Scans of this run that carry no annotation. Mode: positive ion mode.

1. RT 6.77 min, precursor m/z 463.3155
top [50-100%]:
168.9429; 225.1186; 338.1656; 348.1873; 377.1909; 396.2219; 435.9695
high [20-50%]:
227.1239; 239.1573; 275.3451; 346.8590; 403.1054; 443.1635; 461.2359

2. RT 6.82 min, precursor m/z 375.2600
top [50-100%]:
195.1217
high [20-50%]:
125.0577; 177.1076; 187.1075; 197.0919; 281.1383; 297.1895; 307.1673; 321.1112; 327.1166; 343.2321; 345.2151; 358.2380; 373.2265

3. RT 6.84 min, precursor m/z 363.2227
top [50-100%]:
143.0694; 234.1393
high [20-50%]:
192.1579; 225.0171; 226.9499; 231.1096; 271.2093; 273.1433; 299.2724; 300.1580; 305.1718; 339.3750; 361.2069; 361.2339

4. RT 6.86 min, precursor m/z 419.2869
top [50-100%]:
417.2209
high [20-50%]:
275.1216
mid [5-20%]:
131.0893; 169.0904; 262.9961; 264.2014; 275.2030; 293.1354; 298.1647; 357.8991; 376.9347; 377.1627; 377.2207; 383.3336

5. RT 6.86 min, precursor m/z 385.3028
top [50-100%]:
138.0640; 181.9401; 185.1245; 210.0971; 211.1717; 241.1560; 252.0478; 261.2013; 269.1351; 324.3214; 364.1882; 382.6754; 383.2565; 383.4038

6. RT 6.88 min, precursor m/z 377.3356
top [50-100%]:
195.1227
high [20-50%]:
375.2488
mid [5-20%]:
113.1321; 115.1119; 128.1526; 133.0824; 151.0964; 255.1093; 260.8636; 279.1494; 294.1537; 358.2869; 363.3036; 367.9046

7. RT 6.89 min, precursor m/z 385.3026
top [50-100%]:
119.0507; 128.0602; 151.0744; 171.1151; 188.1071; 224.9423; 253.0725; 257.1196; 261.2430; 279.1927; 292.8682; 315.2002; 316.7711; 338.2502

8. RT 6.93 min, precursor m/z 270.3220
top [50-100%]:
118.0320; 140.9150; 159.9640; 201.1045; 224.9149; 233.1892; 235.2239; 242.9172; 248.9600; 249.1296; 253.2112; 259.1652; 267.1691
high [20-50%]:
268.7143

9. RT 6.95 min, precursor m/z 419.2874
top [50-100%]:
417.2216
high [20-50%]:
235.0931; 236.0947; 416.2796
mid [5-20%]:
148.0776; 149.0251; 150.1337; 157.1021; 203.0426; 223.1275; 262.8146; 327.6811; 343.2939; 385.2277

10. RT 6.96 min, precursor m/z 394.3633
top [50-100%]:
195.1196; 377.3262
high [20-50%]:
378.3264
mid [5-20%]:
129.0483; 133.0873; 149.0188; 149.0593; 158.0615; 174.1350; 177.1158; 190.0937; 195.0982; 318.1711; 392.3079

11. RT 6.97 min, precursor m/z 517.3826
top [50-100%]:
517.3750
mid [5-20%]:
231.1059; 237.1479; 239.1751; 248.1284; 289.0954; 295.0412; 373.2867; 378.2215; 379.9149; 383.1456; 397.8586; 453.1098; 485.1963

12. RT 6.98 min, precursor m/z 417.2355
top [50-100%]:
415.2798
high [20-50%]:
414.2879
mid [5-20%]:
147.0815; 236.1101; 287.1970; 291.7957; 307.9520; 327.2383; 331.2107; 345.1625; 359.1834; 377.1927; 388.1918; 415.1881

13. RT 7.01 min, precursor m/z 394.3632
top [50-100%]:
377.3233
high [20-50%]:
195.1205; 378.3306
mid [5-20%]:
109.0999; 121.0631; 123.1175; 130.0770; 133.0836; 149.0214; 177.1093; 193.1142; 254.1942; 325.2217; 392.3095

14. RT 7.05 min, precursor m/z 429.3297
top [50-100%]:
226.9532; 427.2992
high [20-50%]:
158.9664; 163.1441; 201.0738; 217.1100; 230.0605; 244.2129; 254.0802; 305.1784; 330.9938; 353.6602; 387.3144; 411.2940

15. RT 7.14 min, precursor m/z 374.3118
top [50-100%]:
195.1207
high [20-50%]:
133.0843
mid [5-20%]:
107.0433; 107.0680; 127.1517; 145.0610; 147.0747; 177.1121; 225.0914; 238.1178; 260.1052; 297.2337; 328.6839; 334.1624

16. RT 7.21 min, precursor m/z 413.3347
top [50-100%]:
411.3086
high [20-50%]:
161.1343; 177.1050; 202.1277; 217.0482; 259.8612; 263.1344; 282.0964; 341.0851; 350.1727; 364.8716; 370.8725; 385.1666; 411.2251

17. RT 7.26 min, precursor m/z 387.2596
top [50-100%]:
165.1279; 310.7247; 348.2764; 385.2968
high [20-50%]:
105.0695; 121.0963; 133.0838; 195.1183; 196.1372; 251.1855; 296.1743; 355.1927; 360.2520; 385.2571

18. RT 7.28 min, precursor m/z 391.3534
top [50-100%]:
195.1206; 377.3265
high [20-50%]:
95.0813; 133.0878; 177.1087; 389.2278
mid [5-20%]:
109.1042; 124.9885; 127.1481; 181.0925; 245.1219; 254.1531; 378.3350; 389.2633

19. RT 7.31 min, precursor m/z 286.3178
top [50-100%]:
284.3309
high [20-50%]:
95.0815; 126.0971; 155.0884; 156.0939; 159.1223; 284.2950
mid [5-20%]:
185.0488; 211.0272; 222.9053; 225.1246; 240.9274; 277.0520; 277.1646

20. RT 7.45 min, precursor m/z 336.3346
top [50-100%]:
319.2972
high [20-50%]:
238.2188; 301.2850
mid [5-20%]:
135.1153; 137.1306; 147.1152; 153.1335; 161.1299; 181.1566; 184.1676; 189.1618; 254.2424; 255.2518; 302.2951

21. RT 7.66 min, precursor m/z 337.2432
top [50-100%]:
235.1274
high [20-50%]:
194.1259; 319.2212
mid [5-20%]:
95.0968; 123.0450; 149.0906; 167.1468; 193.1216; 205.1412; 210.9834; 236.1315; 301.2823; 319.2967; 320.2294

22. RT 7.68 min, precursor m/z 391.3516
top [50-100%]:
195.1203
high [20-50%]:
133.0850; 250.1725
mid [5-20%]:
149.0197; 151.0982; 154.9990; 177.1123; 196.1188; 221.1744; 222.1807; 236.1685; 257.9782; 374.3020; 375.3040

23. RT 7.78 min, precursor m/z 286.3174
top [50-100%]:
76.9553; 95.0484; 163.1467; 191.1740; 219.9346; 229.0745; 284.1698; 284.2906

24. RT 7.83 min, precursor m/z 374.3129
top [50-100%]:
151.0719; 161.0915; 177.1105; 241.1403; 277.2272; 305.6759; 313.2737; 326.1020; 330.9179; 342.6900; 354.1284; 371.1642; 371.2639; 372.2847

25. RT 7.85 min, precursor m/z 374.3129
top [50-100%]:
98.9729; 123.0846; 139.9530; 150.9790; 198.9712; 205.0275; 222.2282; 240.9149; 292.8513; 321.1219; 323.1795; 334.6724; 354.2747; 357.0786

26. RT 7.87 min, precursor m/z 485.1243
top [50-100%]:
482.3174
high [20-50%]:
175.0771; 362.8526; 369.2385; 392.8203; 397.2646; 406.1723; 407.2280; 414.8544; 418.9001; 419.1708; 443.3082; 445.6980; 483.3128

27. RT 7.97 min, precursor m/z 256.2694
top [50-100%]:
69.9581; 93.0680; 103.0752; 133.1069; 152.9444; 170.0078; 189.1623; 195.0129; 197.0165; 201.1982; 214.9367; 215.2111; 215.9124; 238.1181

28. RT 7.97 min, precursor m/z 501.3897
top [50-100%]:
158.9591; 228.9512; 263.1155; 298.9316; 334.3412; 343.6637; 362.9275; 387.2443; 390.2778; 394.1248; 417.1397; 425.1575; 479.7897; 499.2786

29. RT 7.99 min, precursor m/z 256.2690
top [50-100%]:
132.9738; 164.1500; 167.1394; 177.0895; 186.9243; 191.1026; 195.1380; 201.9442; 213.0094; 216.9812; 231.9333; 232.0212; 239.2374; 241.1375

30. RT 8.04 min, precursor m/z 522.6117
top [50-100%]:
270.3163; 300.8649; 339.1033; 355.1065; 397.1886; 434.8435; 477.8467; 480.2775; 481.5083; 501.8392; 507.3877; 507.7688; 516.7557; 520.3998

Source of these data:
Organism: Cyanobacteria
Instrument: maXis
Preparation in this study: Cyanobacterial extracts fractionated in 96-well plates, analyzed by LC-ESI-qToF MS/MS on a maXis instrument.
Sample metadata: method: LC-ESI-qToF MS/MS, maXis
Dataset: Cyanobacteria
